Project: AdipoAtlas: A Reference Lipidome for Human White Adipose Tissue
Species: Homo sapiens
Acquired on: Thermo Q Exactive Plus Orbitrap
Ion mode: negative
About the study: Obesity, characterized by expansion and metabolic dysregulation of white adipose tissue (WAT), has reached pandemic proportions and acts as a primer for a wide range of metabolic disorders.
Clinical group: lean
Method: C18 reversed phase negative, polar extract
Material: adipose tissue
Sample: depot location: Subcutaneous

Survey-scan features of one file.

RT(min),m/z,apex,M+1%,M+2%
13.84,134.865,1.3e6,-,-
13.84,378.918,1.1e6,-,-
13.86,132.868,2.7e6,-,-
13.99,112.985,3.4e6,-,-
14.01,134.865,1.2e6,-,-
14.06,134.865,1.4e6,-,-
14.16,112.985,3.8e6,-,-
14.20,112.985,3.7e6,-,-
14.22,132.868,2.8e6,-,-
14.26,112.985,3.7e6,-,-
14.28,112.985,3.7e6,-,-
14.28,132.868,2.7e6,-,-
14.36,112.985,3.7e6,-,-
14.39,132.868,2.8e6,-,-
14.39,134.865,1.4e6,-,-
14.42,526.447,1.3e7,34,6
14.42,112.985,3.8e6,-,-
14.42,516.418,3.1e6,35,31
14.44,316.947,1.5e6,-,-
14.46,112.985,3.8e6,-,-
14.47,112.985,3.7e6,-,-
14.51,132.868,2.7e6,-,-
14.52,316.948,1.3e6,-,-
14.65,132.868,2.6e6,-,-
14.67,316.948,1.2e6,-,-
14.68,719.534,1.8e6,40,9
14.69,132.868,2.6e6,-,-
14.71,112.985,3.5e6,-,-
14.76,316.948,1.1e6,-,-
14.77,132.868,2.6e6,-,-
14.85,132.868,2.4e6,-,-
14.90,112.985,3.3e6,-,-
14.90,745.550,1.6e6,47,-
14.94,132.868,2.3e6,-,-
15.03,528.463,1.9e7,33,6
15.03,518.434,3.4e6,33,32
15.03,112.985,3.3e6,-,-
15.07,132.868,2.3e6,-,-
15.08,212.075,1.7e6,-,-
15.09,112.985,3.4e6,-,-
15.12,112.985,3.4e6,-,-
15.16,132.868,2.9e6,-,-
15.20,132.868,2.8e6,-,-
15.21,112.985,3.7e6,-,-
15.27,112.985,3.7e6,-,-
15.29,134.865,2.0e6,-,-
15.30,132.868,2.9e6,-,-
15.30,316.948,1.3e6,-,-
15.34,132.868,2.8e6,-,-
15.39,112.985,3.4e6,-,-
15.42,112.986,3.3e6,-,-
15.47,132.868,2.3e6,-,-
15.50,733.550,1.0e6,43,10
15.59,112.985,3.4e6,-,-
15.67,112.985,3.4e6,-,-
15.82,112.985,4.1e6,-,-
15.83,132.868,2.9e6,-,-
15.85,316.948,1.4e6,-,-
15.86,248.960,1.8e6,-,-
15.87,134.865,1.9e6,-,-
15.87,316.948,1.5e6,-,-
15.88,132.868,3.2e6,-,-
15.92,134.865,1.8e6,-,-
15.96,134.865,1.8e6,-,-
16.05,112.985,4.4e6,-,-
16.05,316.948,1.2e6,-,-
16.05,212.075,1.8e6,-,-
16.06,134.865,1.2e6,-,-
16.07,174.956,3.9e6,3,-
16.07,242.943,1.4e6,-,-
16.07,554.478,1.3e6,37,6
16.07,226.966,1.1e6,4,15
16.08,112.985,5.7e6,-,-
16.08,740.546,3.6e6,42,10
16.08,158.978,1.6e6,4,15
16.12,112.985,4.8e6,3,2
16.12,212.075,1.7e6,-,-
16.16,580.494,3.9e6,37,8
16.16,773.533,3.6e6,44,13
16.19,212.075,1.8e6,-,-
16.24,132.868,1.8e6,-,-
16.24,747.565,1.8e7,45,11
16.28,764.523,1.8e6,49,11
16.29,112.985,2.2e6,-,-
16.30,132.868,1.8e6,-,-
16.31,815.553,1.7e6,48,-
16.32,212.075,1.8e6,-,-
16.35,782.637,1.3e6,47,10
16.38,212.075,1.7e6,-,-
16.43,750.528,1.1e6,43,9
16.45,776.544,5.9e6,46,11
16.45,112.985,1.5e6,-,-
16.52,132.868,1.2e6,-,-
16.55,212.075,1.7e6,-,-
16.55,112.985,1.2e6,-,-
16.58,174.956,1.3e6,-,-
16.59,826.560,8.2e6,49,-
16.59,852.575,2.9e6,51,14
16.59,132.868,1.2e6,-,-
16.62,174.956,1.4e6,-,-
16.63,132.868,1.1e6,-,-
16.66,212.075,1.6e6,-,-
16.66,112.985,1.2e6,-,-
16.70,174.956,1.2e6,-,-
16.71,600.520,1.1e7,38,8
16.74,112.985,1.1e6,-,-
16.75,212.075,1.7e6,-,-
16.75,802.560,1.5e7,47,13
16.75,174.956,1.2e6,-,-
16.83,828.575,3.8e6,52,14
16.83,749.581,2.5e6,44,10
16.83,132.868,1.1e6,-,-
16.84,174.956,1.3e6,-,-
16.85,112.985,1.3e6,-,-
16.87,212.075,1.7e6,-,-
16.94,212.075,1.7e6,-,-
16.95,112.985,1.8e6,-,-
16.95,174.956,1.6e6,-,-
16.97,174.956,1.6e6,-,-
16.98,132.868,1.3e6,-,-
17.00,112.985,1.7e6,-,-
17.01,174.956,1.6e6,-,-
17.02,212.075,1.6e6,-,-
17.03,132.868,1.2e6,-,-
17.10,212.075,1.7e6,-,-
17.12,797.604,6.6e6,46,11
17.12,112.985,1.5e6,-,-
17.17,112.985,1.6e6,-,-
17.17,566.515,1.1e6,39,8
17.18,810.565,2.5e6,50,13
17.26,112.985,1.8e6,-,-
17.26,174.956,1.6e6,-,-
17.31,112.985,1.8e6,-,-
17.31,212.075,1.7e6,-,-
17.36,132.868,1.7e6,-,-
17.36,174.956,1.6e6,-,-
17.39,212.075,1.7e6,-,-
17.42,722.512,5.0e6,45,11
17.42,748.528,2.8e6,48,12
17.45,174.956,1.6e6,-,-
17.48,212.075,1.6e6,-,-
17.51,582.510,6.6e6,39,8
17.51,786.565,2.9e6,48,12
17.51,812.580,1.5e6,49,14
17.52,174.956,1.8e6,-,-
17.58,174.956,1.8e6,-,-
17.62,112.985,2.0e6,-,-
17.63,612.520,9.0e6,40,-
17.63,174.956,1.8e6,-,-
17.63,698.512,1.8e6,41,9
17.63,566.514,1.2e6,39,8
17.63,724.528,1.1e6,46,12
17.63,602.492,1.0e6,41,33
17.77,775.596,1.9e6,46,11
17.78,212.075,1.8e6,-,-
17.79,112.985,1.0e6,-,-
17.80,804.575,1.8e7,47,13
17.80,778.560,6.4e6,45,11
17.84,212.075,1.8e6,-,-
17.87,174.956,1.1e6,-,-
17.90,212.075,1.8e6,-,-
17.92,112.985,1.1e6,-,-
17.93,174.956,1.2e6,-,-
17.98,174.956,1.3e6,-,-
17.98,112.985,1.3e6,-,-
17.99,854.591,3.5e6,52,14
18.02,174.956,1.4e6,-,-
18.05,212.075,1.7e6,-,-
18.06,174.956,1.5e6,-,-
18.07,112.985,1.5e6,-,-
18.12,766.538,1.6e6,47,-
18.12,132.868,1.1e6,-,-
18.17,112.985,1.8e6,-,-
18.19,174.956,1.7e6,-,-
18.20,830.591,7.0e6,52,14
18.20,132.868,1.2e6,-,-
18.25,174.956,1.8e6,-,-
18.28,112.985,2.1e6,-,-
18.29,132.868,1.3e6,-,-
18.41,112.985,2.8e6,-,-
18.41,134.865,1.2e6,-,-
18.42,132.868,2.1e6,-,-
18.44,112.985,2.9e6,-,-
18.46,132.868,2.1e6,-,-
18.47,174.956,2.3e6,-,-
18.48,112.985,2.8e6,-,-
18.53,788.580,1.6e6,47,13
18.57,212.075,1.8e6,-,-
18.58,112.985,2.6e6,-,-
18.64,700.528,1.5e6,42,10
18.68,212.075,1.6e6,-,-
18.70,132.868,2.0e6,-,-
18.71,750.543,3.3e6,48,12
18.73,212.075,1.6e6,-,-
18.73,174.956,2.2e6,-,-
18.77,174.956,2.3e6,-,-
18.78,112.985,2.7e6,-,-
18.82,112.985,3.0e6,-,-
18.86,112.985,2.9e6,-,-
18.86,132.868,2.0e6,-,-
18.88,174.956,2.5e6,-,-
18.92,112.985,3.1e6,-,-
18.95,726.544,1.6e6,-,-
18.98,112.985,3.0e6,-,-
18.99,212.075,1.7e6,-,-
19.02,132.868,1.8e6,-,-
19.05,855.659,1.1e6,52,15
19.07,212.075,1.7e6,-,-
19.12,112.985,2.6e6,-,-
19.17,803.628,2.6e6,47,-
19.20,833.610,1.9e6,-,-
19.22,112.985,2.5e6,-,-
19.23,832.607,3.7e6,-,-
19.23,174.956,2.5e6,-,-
19.26,112.985,2.5e6,-,-
19.31,112.985,2.9e6,-,-
19.36,174.956,2.8e6,-,-
19.38,112.985,3.2e6,-,-
19.48,112.985,3.7e6,-,-
19.52,112.985,4.0e6,-,-
19.55,134.865,1.5e6,-,-
19.57,112.985,4.4e6,-,-
19.58,316.947,1.1e6,-,-
19.63,316.947,1.1e6,-,-
19.65,158.978,1.0e6,-,-
19.66,174.956,3.8e6,-,-
19.66,132.868,2.6e6,-,-
19.70,112.985,4.7e6,-,-
19.70,248.960,1.7e6,-,-
19.74,212.075,1.7e6,-,-
19.76,622.577,3.5e6,43,10
19.76,132.868,2.7e6,-,-
19.82,132.868,2.6e6,-,-
19.83,112.985,4.2e6,-,-
19.85,134.865,1.2e6,-,-
19.88,212.075,1.7e6,-,-
19.90,134.865,1.2e6,-,-
19.91,112.985,4.1e6,-,-
19.95,690.603,1.3e6,46,11
19.96,132.868,2.3e6,-,-
19.99,112.985,3.9e6,-,-
20.05,174.956,3.0e6,-,-
20.08,112.985,3.1e6,-,-
20.09,857.674,8.9e6,55,15
20.09,925.662,1.4e6,58,-
20.14,112.985,3.2e6,-,-
20.14,212.075,1.5e6,-,-
20.19,174.956,3.2e6,-,-
20.20,112.985,3.3e6,-,-
20.20,132.868,1.7e6,-,-
20.23,212.075,1.8e6,-,-
20.26,112.985,3.3e6,-,-
20.28,112.985,3.4e6,-,-
20.34,112.985,3.4e6,-,-
20.36,112.985,3.4e6,-,-
20.39,831.659,4.9e6,52,14
20.42,112.985,3.6e6,-,-
20.45,132.868,2.0e6,-,-
20.46,112.985,3.8e6,-,-
20.51,112.985,4.1e6,-,-
20.52,132.868,2.2e6,-,-
20.59,212.075,1.7e6,-,-
20.61,132.868,2.3e6,-,-
20.62,676.624,6.3e6,47,11
20.69,316.947,1.2e6,-,-
20.76,174.956,4.0e6,-,-
20.76,132.868,2.7e6,-,-
20.77,112.985,5.1e6,-,-
20.77,248.960,1.9e6,-,-
20.77,316.947,1.4e6,-,-
20.78,112.985,5.0e6,-,-
20.80,212.075,1.7e6,-,-
20.82,132.868,2.6e6,-,-
20.82,316.947,1.4e6,-,-
20.84,650.609,3.8e6,43,12
20.86,112.985,5.0e6,-,-
20.93,692.619,3.2e6,46,12
20.94,112.985,4.7e6,-,-
20.94,845.674,1.3e6,51,14
21.00,248.960,1.9e6,-,-
21.01,112.985,5.1e6,-,-
21.03,212.075,1.8e6,-,-
21.04,132.868,2.7e6,-,-
21.04,316.947,1.6e6,-,-
21.05,112.985,5.2e6,-,-
21.10,132.868,2.7e6,-,-
21.10,666.604,1.1e6,-,-
21.11,112.985,5.5e6,-,-
21.15,132.868,2.8e6,-,-
21.16,316.947,1.7e6,-,-
21.17,248.960,2.1e6,-,-
21.19,112.985,5.4e6,-,-
21.19,316.947,1.7e6,-,-
21.22,134.865,1.3e6,-,-
21.23,112.985,5.6e6,-,-
21.28,174.956,4.2e6,-,-
21.34,664.624,1.0e6,47,13
21.35,112.985,5.3e6,-,-
21.41,859.690,3.0e6,53,15
21.46,112.985,5.1e6,-,-
21.48,248.960,1.6e6,-,-
21.52,248.960,1.8e6,-,-
21.54,112.985,5.1e6,-,-
21.55,112.985,5.5e6,-,-
21.58,248.960,1.9e6,-,-
21.64,248.960,2.0e6,-,-
21.65,316.947,1.7e6,-,-
21.66,112.985,5.5e6,-,-
21.66,132.868,2.5e6,-,-
21.68,112.985,5.8e6,-,-
21.68,316.947,1.8e6,-,-
21.68,158.978,1.2e6,-,-
21.69,174.956,4.0e6,-,-
21.73,132.868,2.7e6,-,-
21.74,678.640,1.9e6,46,10
21.74,316.947,1.9e6,-,-
21.74,248.960,2.2e6,-,-
21.80,316.947,1.9e6,-,-
21.82,132.868,2.7e6,-,-
21.83,134.865,1.3e6,-,-
21.84,316.947,2.0e6,-,-
21.87,112.985,6.2e6,-,-
21.87,248.960,2.5e6,-,-
21.87,316.947,2.0e6,-,-
21.93,132.868,2.8e6,-,-
21.95,248.960,2.5e6,-,-
21.95,316.947,2.1e6,-,-
22.02,694.635,1.4e6,51,12
22.06,132.868,2.7e6,-,-
22.06,112.985,6.4e6,-,-
22.06,316.947,2.2e6,-,-
22.07,248.960,2.6e6,-,-
22.12,132.868,2.7e6,-,-
22.12,316.947,2.2e6,-,-
22.19,316.948,2.5e6,-,-
22.21,112.985,6.3e6,-,-
22.24,132.868,2.7e6,-,-
22.28,112.985,6.8e6,-,-
22.29,316.948,2.5e6,-,-
22.34,134.865,1.3e6,-,-
22.37,112.985,6.6e6,-,-
22.41,112.985,6.6e6,-,-
22.41,708.651,2.6e6,47,11
22.43,112.985,6.5e6,-,-
22.44,132.868,2.5e6,-,-
22.49,158.978,1.2e6,-,-
22.50,316.947,2.5e6,-,-
22.53,112.985,6.6e6,-,-
22.55,112.985,6.8e6,-,-
22.59,132.868,2.4e6,-,-
22.61,112.985,6.7e6,-,-
22.66,134.865,1.2e6,-,-
22.68,132.868,2.4e6,-,-
22.68,134.866,1.1e6,-,-
22.69,112.985,7.1e6,-,-
22.69,316.948,2.5e6,-,-
22.77,316.947,2.5e6,-,-
22.82,316.947,2.6e6,-,-
22.82,158.978,1.2e6,-,-
22.89,316.948,2.6e6,-,-
23.00,316.947,2.7e6,-,-
23.05,112.985,7.1e6,-,-
23.08,112.985,7.3e6,-,-
23.12,112.985,7.2e6,-,-
23.12,158.978,1.1e6,-,-
23.24,112.985,7.2e6,-,-
23.33,112.985,7.4e6,-,-
23.43,248.960,3.2e6,-,-
23.45,112.985,7.4e6,-,-
23.45,520.910,1.2e6,10,-
23.46,316.948,2.7e6,-,-
23.62,112.985,7.8e6,0,-
23.66,212.075,1.9e6,-,-
23.80,132.868,1.5e6,-,-
23.82,316.947,2.8e6,-,-
23.88,112.985,7.5e6,-,-
23.92,316.947,2.7e6,-,-
23.93,248.960,3.2e6,-,-
23.96,132.868,1.8e6,-,-
23.99,132.868,1.7e6,-,-
24.03,112.985,7.9e6,-,-
24.03,212.075,1.7e6,-,-
24.11,112.985,8.6e6,3,-
24.12,248.960,3.1e6,-,-
24.15,112.985,8.7e6,-,-
24.21,112.985,8.3e6,-,-
24.27,212.075,1.8e6,-,-
24.28,112.985,8.0e6,-,-
24.29,316.947,2.7e6,-,-
24.38,132.868,1.6e6,-,-
24.47,112.985,7.5e6,-,-
24.47,132.868,1.8e6,-,-
24.50,316.947,2.9e6,-,-
24.51,112.985,7.7e6,-,-
24.51,248.960,3.5e6,-,-
24.51,520.909,1.4e6,10,-
24.52,132.868,1.8e6,-,-
24.62,112.985,7.9e6,0,-
24.65,112.985,8.2e6,-,-
24.67,158.978,1.5e6,-,-
